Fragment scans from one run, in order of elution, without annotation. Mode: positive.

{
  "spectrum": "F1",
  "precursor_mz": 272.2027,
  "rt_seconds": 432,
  "mz": [119.066, 120.049, 130.067, 147.070, 155.061, 158.059, 159.068, 160.074, 168.083, 172.076, 173.084, 174.055, 175.064, 183.065, 184.075, 185.083, 186.090, 188.073, 198.088, 258.149, 270.185, 272.200],
  "int": [0.05, 0.04, 0.03, 0.04, 0.05, 0.05, 0.46, 0.16, 0.07, 0.29, 0.12, 0.05, 0.07, 0.04, 0.57, 0.07, 0.13, 0.04, 0.04, 0.03, 0.73, 1.00]
}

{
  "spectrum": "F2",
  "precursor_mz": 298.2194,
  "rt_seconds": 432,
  "mz": [132.076, 159.063, 160.077, 172.071, 173.081, 184.076, 185.088, 186.088, 187.106, 207.192, 214.130, 240.232, 296.212, 298.217],
  "int": [0.07, 0.09, 0.06, 0.11, 0.07, 0.24, 0.07, 0.10, 0.05, 0.12, 0.07, 0.05, 0.06, 1.00]
}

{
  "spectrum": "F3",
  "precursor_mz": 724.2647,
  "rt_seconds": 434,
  "mz": [136.113, 333.026, 359.036, 361.043, 381.060, 385.096, 403.098, 415.113, 416.120, 417.108, 433.121, 477.070, 495.076, 611.131, 627.159, 659.640, 667.197, 668.198, 669.201, 670.204, 683.230, 684.233, 685.227, 685.435, 686.228, 686.442, 721.348, 722.364],
  "int": [0.04, 0.07, 0.03, 0.03, 0.02, 0.02, 0.02, 0.04, 0.03, 0.02, 0.02, 0.03, 0.02, 0.03, 0.03, 0.02, 0.09, 0.03, 0.02, 0.02, 1.00, 0.37, 0.34, 0.13, 0.11, 0.03, 0.05, 0.03]
}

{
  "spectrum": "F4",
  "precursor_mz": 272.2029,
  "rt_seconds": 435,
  "mz": [120.049, 140.921, 145.060, 147.063, 159.068, 160.073, 161.135, 168.079, 172.074, 173.081, 175.061, 176.070, 184.074, 185.087, 186.071, 188.074, 189.064, 195.098, 198.101, 199.070, 200.106, 202.122, 270.186, 272.200],
  "int": [0.03, 0.03, 0.04, 0.04, 0.37, 0.12, 0.03, 0.14, 0.29, 0.04, 0.06, 0.05, 0.25, 0.11, 0.04, 0.15, 0.03, 0.04, 0.03, 0.03, 0.04, 0.04, 0.28, 1.00]
}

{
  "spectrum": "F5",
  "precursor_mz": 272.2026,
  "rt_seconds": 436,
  "mz": [130.070, 147.067, 154.062, 159.067, 160.071, 162.059, 172.076, 174.083, 175.057, 176.062, 184.076, 185.084, 186.084, 187.089, 188.071, 198.091, 199.133, 215.092, 228.137, 255.075, 256.120, 268.752, 270.183],
  "int": [0.05, 0.08, 0.03, 0.40, 0.10, 0.05, 0.45, 0.03, 0.16, 0.04, 1.00, 0.26, 0.11, 0.06, 0.09, 0.05, 0.05, 0.05, 0.05, 0.05, 0.03, 0.05, 0.59]
}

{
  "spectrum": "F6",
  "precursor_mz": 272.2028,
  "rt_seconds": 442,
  "mz": [139.051, 144.032, 145.052, 147.070, 148.069, 158.059, 159.066, 160.059, 168.088, 169.070, 172.075, 173.074, 174.046, 175.062, 178.046, 183.073, 184.075, 185.081, 186.089, 188.078, 189.073, 198.097, 200.078, 221.163, 241.131, 270.186, 270.322, 272.199],
  "int": [0.02, 0.03, 0.05, 0.03, 0.03, 0.03, 0.34, 0.03, 0.03, 0.06, 0.17, 0.08, 0.03, 0.07, 0.03, 0.03, 0.42, 0.14, 0.07, 0.04, 0.03, 0.06, 0.04, 0.02, 0.03, 0.44, 0.03, 1.00]
}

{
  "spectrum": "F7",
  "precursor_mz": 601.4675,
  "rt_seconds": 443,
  "mz": [71.087, 137.103, 236.100, 260.180, 261.166, 262.176, 283.140, 285.311, 286.237, 288.197, 289.189, 290.198, 300.075, 302.287, 365.201, 385.251, 405.246, 449.452, 517.350, 535.233, 535.380, 536.546, 562.392, 563.406, 582.353, 599.412, 599.864, 601.464],
  "int": [0.05, 0.05, 0.06, 0.06, 0.07, 0.06, 0.10, 0.05, 0.06, 0.09, 0.06, 0.05, 0.08, 0.04, 0.06, 0.05, 0.07, 0.05, 0.05, 0.06, 0.10, 0.07, 0.08, 0.08, 0.05, 0.09, 0.05, 1.00]
}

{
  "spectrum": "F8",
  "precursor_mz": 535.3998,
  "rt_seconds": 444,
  "mz": [85.063, 86.095, 160.084, 219.092, 223.128, 224.133, 239.242, 251.049, 259.040, 271.181, 275.185, 275.269, 279.159, 280.166, 282.278, 299.291, 307.205, 313.270, 315.279, 363.243, 366.128, 406.217, 422.321, 444.264, 458.455, 532.375, 533.341, 535.394],
  "int": [0.08, 0.08, 0.08, 0.06, 0.39, 0.09, 0.10, 0.05, 0.07, 0.07, 0.05, 0.07, 0.08, 0.05, 0.11, 0.07, 0.06, 0.28, 0.06, 0.05, 0.05, 0.08, 0.07, 0.11, 0.05, 0.21, 0.08, 1.00]
}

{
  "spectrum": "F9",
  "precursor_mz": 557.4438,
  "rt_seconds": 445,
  "mz": [132.082, 165.091, 174.054, 261.168, 272.211, 293.956, 335.081, 339.282, 357.315, 359.197, 385.251, 402.210, 429.331, 479.476, 515.418, 521.752, 523.413, 540.558, 554.390, 555.276, 555.448, 555.896, 557.436],
  "int": [0.08, 0.07, 0.09, 0.06, 0.08, 0.07, 0.07, 0.09, 0.09, 0.08, 0.06, 0.06, 0.06, 0.06, 0.08, 0.06, 0.05, 0.07, 0.06, 0.06, 0.05, 0.09, 1.00]
}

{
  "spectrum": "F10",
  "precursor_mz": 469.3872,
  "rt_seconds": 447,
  "mz": [81.067, 110.035, 116.053, 121.098, 128.142, 130.163, 151.094, 172.116, 174.063, 195.980, 266.094, 268.021, 285.279, 286.044, 286.324, 297.233, 311.322, 314.069, 368.339, 372.239, 428.302, 451.332, 452.403, 467.315, 467.425, 469.388],
  "int": [0.08, 0.08, 0.24, 0.06, 0.07, 0.08, 0.09, 0.90, 0.06, 0.07, 0.06, 0.08, 0.09, 0.08, 0.05, 0.05, 0.05, 0.05, 0.06, 0.05, 0.07, 0.09, 0.05, 0.06, 0.08, 1.00]
}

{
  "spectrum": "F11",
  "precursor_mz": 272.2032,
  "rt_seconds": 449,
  "mz": [146.055, 159.067, 160.070, 161.070, 168.080, 171.065, 172.076, 173.081, 175.060, 182.101, 184.076, 185.080, 186.061, 188.071, 212.111, 230.096, 270.185, 272.202],
  "int": [0.04, 0.29, 0.08, 0.04, 0.05, 0.02, 0.24, 0.07, 0.04, 0.03, 0.40, 0.18, 0.04, 0.02, 0.03, 0.03, 0.43, 1.00]
}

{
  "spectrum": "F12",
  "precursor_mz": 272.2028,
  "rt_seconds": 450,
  "mz": [74.063, 141.050, 146.060, 159.068, 160.072, 162.051, 167.080, 168.078, 172.074, 173.084, 175.060, 184.075, 185.079, 186.060, 188.074, 198.106, 199.107, 270.187, 270.340, 272.200],
  "int": [0.03, 0.03, 0.05, 0.51, 0.07, 0.02, 0.02, 0.02, 0.17, 0.07, 0.09, 0.28, 0.08, 0.07, 0.03, 0.02, 0.02, 0.45, 0.03, 1.00]
}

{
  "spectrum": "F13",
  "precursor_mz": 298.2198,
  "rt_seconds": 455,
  "mz": [141.148, 145.052, 147.070, 158.059, 159.065, 160.061, 172.078, 173.086, 184.071, 185.072, 186.084, 201.108, 208.129, 213.031, 228.137, 261.137, 296.216],
  "int": [0.18, 0.15, 0.21, 0.23, 0.74, 0.20, 1.00, 0.26, 0.34, 0.17, 0.14, 0.13, 0.14, 0.17, 0.21, 0.18, 0.24]
}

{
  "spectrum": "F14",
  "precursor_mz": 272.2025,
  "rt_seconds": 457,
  "mz": [146.059, 158.059, 159.070, 160.073, 172.075, 173.080, 175.060, 176.064, 184.073, 185.081, 186.085, 188.066, 189.075, 198.094, 200.074, 202.076, 228.128, 256.176, 258.118, 270.188, 272.200],
  "int": [0.03, 0.04, 0.49, 0.08, 0.25, 0.11, 0.04, 0.04, 0.19, 0.13, 0.13, 0.03, 0.04, 0.05, 0.03, 0.02, 0.03, 0.03, 0.02, 0.29, 1.00]
}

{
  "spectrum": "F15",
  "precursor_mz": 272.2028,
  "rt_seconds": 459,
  "mz": [91.049, 92.062, 117.058, 120.035, 156.174, 158.059, 159.067, 159.199, 160.068, 168.077, 169.087, 172.077, 173.078, 175.061, 176.062, 177.044, 184.073, 185.081, 186.057, 188.075, 198.099, 218.178, 221.856, 270.181, 272.203],
  "int": [0.02, 0.03, 0.03, 0.04, 0.04, 0.03, 0.34, 0.03, 0.05, 0.09, 0.03, 0.31, 0.08, 0.03, 0.03, 0.02, 0.20, 0.13, 0.03, 0.03, 0.04, 0.03, 0.02, 0.34, 1.00]
}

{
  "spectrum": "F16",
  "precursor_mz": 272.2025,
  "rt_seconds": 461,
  "mz": [130.149, 132.044, 144.033, 145.049, 147.062, 159.068, 160.082, 161.077, 168.078, 169.079, 172.071, 173.079, 175.063, 176.062, 184.075, 185.082, 186.081, 187.080, 198.098, 200.106, 270.187, 272.201],
  "int": [0.02, 0.04, 0.04, 0.03, 0.03, 0.36, 0.03, 0.03, 0.06, 0.02, 0.17, 0.06, 0.08, 0.04, 0.25, 0.19, 0.07, 0.07, 0.09, 0.04, 0.40, 1.00]
}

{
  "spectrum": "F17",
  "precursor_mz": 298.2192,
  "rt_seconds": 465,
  "mz": [145.052, 158.067, 159.070, 159.916, 160.077, 168.078, 172.079, 173.078, 175.066, 183.066, 184.071, 186.218, 198.092, 200.106, 282.145, 283.077, 296.198, 298.215],
  "int": [0.07, 0.06, 0.30, 0.05, 0.11, 0.17, 0.19, 0.20, 0.09, 0.06, 0.15, 0.08, 0.06, 0.09, 0.06, 0.06, 0.09, 1.00]
}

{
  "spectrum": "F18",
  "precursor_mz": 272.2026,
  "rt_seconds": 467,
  "mz": [147.068, 158.188, 159.069, 160.074, 161.071, 167.071, 168.080, 169.088, 172.077, 173.082, 174.089, 175.061, 177.036, 182.110, 184.077, 185.084, 186.087, 187.089, 188.068, 190.083, 193.109, 203.821, 207.055, 214.090, 257.924, 258.129, 270.187, 272.201],
  "int": [0.03, 0.03, 0.49, 0.08, 0.02, 0.03, 0.03, 0.03, 0.24, 0.03, 0.03, 0.06, 0.02, 0.03, 0.23, 0.18, 0.05, 0.03, 0.03, 0.02, 0.03, 0.02, 0.02, 0.02, 0.04, 0.07, 0.36, 1.00]
}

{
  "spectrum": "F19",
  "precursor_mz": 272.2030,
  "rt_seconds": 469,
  "mz": [120.042, 121.042, 144.048, 145.052, 154.062, 157.059, 158.059, 159.067, 160.080, 162.050, 168.079, 169.087, 172.074, 173.079, 174.096, 175.065, 184.076, 185.082, 186.085, 187.065, 189.073, 198.094, 199.097, 202.089, 226.129, 239.126, 270.184, 272.199],
  "int": [0.03, 0.04, 0.03, 0.05, 0.03, 0.02, 0.03, 0.19, 0.06, 0.03, 0.10, 0.03, 0.16, 0.15, 0.02, 0.09, 0.40, 0.19, 0.10, 0.07, 0.03, 0.06, 0.04, 0.03, 0.03, 0.03, 0.59, 1.00]
}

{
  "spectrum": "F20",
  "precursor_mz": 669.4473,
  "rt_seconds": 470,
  "mz": [117.085, 136.120, 260.170, 283.255, 284.263, 311.293, 312.298, 347.206, 469.342, 480.272, 481.293, 537.358, 556.453, 565.283, 595.470, 622.507, 667.289, 669.439],
  "int": [0.09, 0.11, 0.07, 0.07, 0.14, 0.17, 0.10, 0.06, 0.07, 0.07, 0.06, 0.06, 0.07, 0.06, 0.07, 0.13, 0.09, 1.00]
}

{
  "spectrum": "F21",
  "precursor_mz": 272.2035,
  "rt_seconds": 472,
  "mz": [70.065, 144.078, 146.059, 159.071, 160.079, 168.086, 172.075, 173.084, 175.063, 184.075, 185.084, 186.091, 187.097, 188.092, 199.088, 212.148, 213.151, 270.185, 270.322, 272.202],
  "int": [0.04, 0.06, 0.05, 0.21, 0.07, 0.04, 0.24, 0.10, 0.08, 0.36, 0.20, 0.21, 0.04, 0.04, 0.03, 0.04, 0.04, 0.35, 0.05, 1.00]
}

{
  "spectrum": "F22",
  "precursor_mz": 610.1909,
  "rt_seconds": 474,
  "mz": [73.044, 149.045, 165.075, 167.053, 221.083, 225.040, 239.094, 267.002, 268.001, 269.976, 272.212, 281.054, 285.009, 286.001, 299.061, 300.061, 342.013, 345.973, 355.069, 356.069, 357.069, 401.983, 415.030, 416.043, 418.996, 420.984, 489.052, 543.494],
  "int": [0.14, 0.15, 0.11, 0.17, 0.40, 0.12, 0.31, 0.17, 0.10, 0.10, 0.16, 0.19, 0.49, 0.08, 0.33, 0.13, 0.07, 0.07, 1.00, 0.26, 0.18, 0.07, 0.24, 0.11, 0.07, 0.09, 0.10, 0.08]
}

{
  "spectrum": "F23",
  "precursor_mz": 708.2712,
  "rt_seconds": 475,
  "mz": [237.109, 279.110, 299.026, 301.017, 315.058, 317.041, 333.052, 334.051, 383.087, 384.087, 385.080, 399.084, 415.103, 417.108, 419.109, 433.117, 435.115, 595.135, 611.168, 651.201, 652.199, 653.198, 667.232, 668.235, 669.228, 670.233, 671.211, 685.246],
  "int": [0.04, 0.06, 0.06, 0.04, 0.04, 0.06, 0.07, 0.04, 0.09, 0.04, 0.03, 0.03, 0.05, 0.04, 0.03, 0.13, 0.04, 0.04, 0.04, 0.14, 0.04, 0.09, 1.00, 0.37, 0.45, 0.12, 0.07, 0.05]
}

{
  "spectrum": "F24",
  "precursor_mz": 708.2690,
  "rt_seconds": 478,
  "mz": [260.158, 261.157, 269.243, 298.981, 306.089, 315.052, 317.026, 319.161, 335.064, 383.071, 402.147, 415.088, 417.093, 433.125, 449.438, 461.066, 477.176, 512.995, 579.357, 595.158, 651.204, 652.196, 653.187, 654.931, 667.228, 668.238, 669.229, 685.264],
  "int": [0.24, 0.09, 0.13, 0.10, 0.09, 0.09, 0.16, 0.09, 0.09, 0.17, 0.12, 0.09, 0.10, 0.16, 0.09, 0.13, 0.10, 0.10, 0.09, 0.11, 0.13, 0.14, 0.10, 0.11, 1.00, 0.37, 0.32, 0.13]
}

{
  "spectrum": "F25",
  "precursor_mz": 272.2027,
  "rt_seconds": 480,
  "mz": [116.053, 130.069, 159.067, 168.082, 172.073, 175.069, 184.074, 185.082, 186.081, 188.079, 198.086, 199.098, 214.121, 228.137, 255.157, 270.186, 272.199],
  "int": [0.02, 0.03, 0.35, 0.02, 0.14, 0.06, 0.16, 0.22, 0.02, 0.02, 0.06, 0.02, 0.04, 0.02, 0.02, 0.26, 1.00]
}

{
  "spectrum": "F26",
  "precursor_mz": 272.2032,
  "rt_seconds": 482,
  "mz": [117.058, 146.060, 159.068, 160.069, 168.083, 172.078, 173.079, 174.089, 175.062, 184.076, 185.082, 186.085, 188.093, 193.907, 197.079, 198.102, 199.089, 200.061, 270.188],
  "int": [0.13, 0.06, 0.58, 0.35, 0.24, 0.77, 0.13, 0.08, 0.24, 0.84, 0.34, 0.37, 0.06, 0.06, 0.06, 0.15, 0.08, 0.07, 1.00]
}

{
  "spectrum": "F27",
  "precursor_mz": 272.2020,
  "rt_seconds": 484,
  "mz": [120.042, 130.069, 159.069, 172.077, 174.055, 175.057, 184.076, 185.075, 188.067, 189.065, 200.107, 254.201, 270.180, 272.201],
  "int": [0.06, 0.06, 0.26, 0.31, 0.06, 0.05, 0.28, 0.22, 0.07, 0.05, 0.05, 0.05, 0.34, 1.00]
}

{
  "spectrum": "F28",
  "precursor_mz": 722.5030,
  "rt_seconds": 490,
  "mz": [307.105, 327.102, 383.141, 387.106, 439.198, 440.196, 441.207, 459.412, 495.260, 496.102, 496.267, 497.318, 551.327, 552.339, 553.323, 554.321, 607.380, 608.394, 609.399, 653.335, 663.449, 664.452, 684.307, 685.254, 685.434, 686.452, 703.455],
  "int": [0.06, 0.06, 0.10, 0.04, 0.37, 0.06, 0.08, 0.07, 0.70, 0.03, 0.13, 0.06, 0.57, 0.13, 0.06, 0.06, 0.43, 0.23, 0.10, 0.04, 0.09, 0.17, 0.08, 0.06, 1.00, 0.11, 0.03]
}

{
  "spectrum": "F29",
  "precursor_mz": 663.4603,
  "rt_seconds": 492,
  "mz": [251.044, 307.112, 327.080, 343.241, 363.176, 383.141, 384.151, 385.148, 439.202, 440.206, 495.264, 496.268, 551.326, 552.331, 553.335, 607.388, 608.397, 609.394, 663.451],
  "int": [0.05, 0.03, 0.14, 0.02, 0.02, 0.42, 0.12, 0.04, 0.82, 0.19, 1.00, 0.30, 0.82, 0.25, 0.06, 0.24, 0.17, 0.03, 0.03]
}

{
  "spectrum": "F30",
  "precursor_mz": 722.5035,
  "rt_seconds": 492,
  "mz": [251.051, 327.069, 383.142, 439.195, 440.199, 495.259, 496.266, 551.328, 552.339, 607.386, 608.382, 609.375, 663.455, 664.447, 685.436, 686.439],
  "int": [0.06, 0.04, 0.11, 0.25, 0.17, 0.36, 0.13, 0.20, 0.14, 0.29, 0.14, 0.04, 0.06, 0.08, 1.00, 0.15]
}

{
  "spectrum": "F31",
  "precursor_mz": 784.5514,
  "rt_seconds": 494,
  "mz": [122.096, 123.094, 124.089, 319.060, 383.136, 439.215, 495.268, 496.268, 551.324, 552.331, 607.395, 608.404, 662.458, 663.453],
  "int": [1.00, 0.16, 0.17, 0.04, 0.03, 0.03, 0.07, 0.03, 0.17, 0.07, 0.09, 0.03, 0.03, 0.06]
}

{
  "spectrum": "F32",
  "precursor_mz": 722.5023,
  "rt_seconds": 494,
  "mz": [117.071, 147.117, 327.102, 363.171, 383.135, 439.205, 440.207, 492.758, 495.259, 496.270, 551.324, 552.330, 553.337, 607.389, 608.032, 608.395, 609.400, 663.460, 664.464, 665.457, 684.757, 685.433, 686.442, 703.451],
  "int": [0.07, 0.04, 0.03, 0.04, 0.12, 0.12, 0.10, 0.03, 0.41, 0.14, 0.46, 0.16, 0.03, 0.46, 0.03, 0.15, 0.03, 0.09, 0.07, 0.05, 0.04, 1.00, 0.08, 0.04]
}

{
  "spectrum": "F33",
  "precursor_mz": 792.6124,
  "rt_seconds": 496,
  "mz": [127.133, 128.141, 129.980, 130.158, 131.163, 133.077, 217.180, 219.166, 331.205, 375.367, 379.242, 385.149, 439.198, 495.239, 551.334, 552.337, 607.370, 663.438, 665.467, 668.932, 685.410],
  "int": [0.05, 0.08, 0.05, 1.00, 0.08, 0.06, 0.06, 0.06, 0.09, 0.07, 0.08, 0.06, 0.06, 0.07, 0.05, 0.05, 0.15, 0.05, 0.05, 0.08, 0.04]
}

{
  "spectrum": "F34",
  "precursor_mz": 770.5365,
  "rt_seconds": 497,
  "mz": [103.130, 108.078, 109.076, 270.184, 371.192, 439.225, 440.267, 607.390, 632.435, 685.426, 687.407, 727.362, 728.340],
  "int": [0.07, 1.00, 0.18, 0.06, 0.07, 0.07, 0.09, 0.08, 0.07, 0.05, 0.10, 0.09, 0.08]
}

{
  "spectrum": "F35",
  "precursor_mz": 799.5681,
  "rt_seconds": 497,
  "mz": [122.103, 130.162, 134.094, 136.012, 136.112, 137.109, 138.112, 366.333, 411.180, 495.247, 551.334, 562.359, 569.699, 607.401, 685.403, 795.656, 797.600],
  "int": [0.07, 0.07, 0.16, 0.06, 1.00, 0.15, 0.07, 0.06, 0.05, 0.07, 0.07, 0.07, 0.05, 0.04, 0.07, 0.07, 0.04]
}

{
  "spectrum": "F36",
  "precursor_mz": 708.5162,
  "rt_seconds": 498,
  "mz": [122.096, 160.084, 260.161, 302.142, 311.296, 322.185, 340.316, 365.286, 376.320, 383.131, 384.144, 401.277, 439.196, 440.189, 441.205, 461.065, 495.255, 496.271, 551.325, 552.320, 607.387, 608.385, 615.196, 615.465, 663.446, 664.455, 665.457, 667.250],
  "int": [0.08, 0.08, 0.30, 0.10, 0.06, 0.07, 0.06, 0.06, 0.08, 0.17, 0.07, 0.06, 0.38, 0.15, 0.06, 0.06, 0.71, 0.27, 1.00, 0.23, 0.47, 0.15, 0.05, 0.09, 0.51, 0.16, 0.11, 0.08]
}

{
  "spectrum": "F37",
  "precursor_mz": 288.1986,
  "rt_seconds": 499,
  "mz": [146.058, 147.054, 160.080, 175.059, 183.064, 184.078, 185.175, 186.055, 188.069, 216.111, 228.127, 270.203, 286.174],
  "int": [0.21, 0.13, 0.16, 1.00, 0.14, 0.14, 0.22, 0.91, 0.34, 0.13, 0.25, 0.19, 0.90]
}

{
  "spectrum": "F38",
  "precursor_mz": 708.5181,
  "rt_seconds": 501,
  "mz": [122.098, 201.108, 260.167, 261.163, 272.170, 306.134, 327.074, 335.058, 362.188, 383.121, 430.271, 439.208, 440.208, 474.300, 475.314, 495.260, 496.273, 530.377, 551.325, 552.335, 553.331, 575.652, 586.416, 607.384, 608.399, 609.387, 663.437, 664.451],
  "int": [0.52, 0.10, 0.28, 0.09, 0.11, 0.12, 0.10, 0.09, 0.11, 0.23, 0.10, 0.14, 0.11, 0.14, 0.11, 1.00, 0.14, 0.23, 0.20, 0.13, 0.14, 0.11, 0.13, 0.34, 0.25, 0.11, 0.26, 0.12]
}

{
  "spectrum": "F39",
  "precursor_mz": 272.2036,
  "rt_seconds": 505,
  "mz": [120.035, 146.055, 147.091, 154.070, 159.068, 160.077, 162.051, 168.089, 169.079, 170.072, 172.075, 174.089, 175.060, 176.138, 182.101, 183.066, 184.075, 185.085, 186.090, 188.058, 197.115, 197.240, 198.088, 201.932, 214.102, 270.188, 270.314, 272.202],
  "int": [0.05, 0.04, 0.05, 0.03, 0.18, 0.05, 0.04, 0.04, 0.03, 0.03, 0.24, 0.03, 0.05, 0.04, 0.02, 0.04, 0.24, 0.15, 0.12, 0.04, 0.02, 0.04, 0.05, 0.03, 0.02, 0.39, 0.05, 1.00]
}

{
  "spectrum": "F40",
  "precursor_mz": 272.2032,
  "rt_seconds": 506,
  "mz": [130.061, 145.090, 158.056, 159.068, 160.071, 168.078, 170.058, 172.073, 175.062, 183.060, 184.075, 185.080, 186.086, 188.068, 202.095, 207.063, 212.111, 213.133, 214.130, 228.147, 240.133, 241.102, 270.187, 272.199],
  "int": [0.04, 0.04, 0.03, 0.39, 0.03, 0.04, 0.04, 0.35, 0.05, 0.04, 0.27, 0.20, 0.11, 0.10, 0.04, 0.02, 0.02, 0.03, 0.03, 0.03, 0.03, 0.03, 0.44, 1.00]
}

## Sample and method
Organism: Pseudomonas aeruginosa
MS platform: microTOF LC
Genotype: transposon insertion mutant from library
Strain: PA14
Extract: ethyl acetate/methanol
Title: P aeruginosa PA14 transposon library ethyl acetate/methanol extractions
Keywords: proteomics
MassIVE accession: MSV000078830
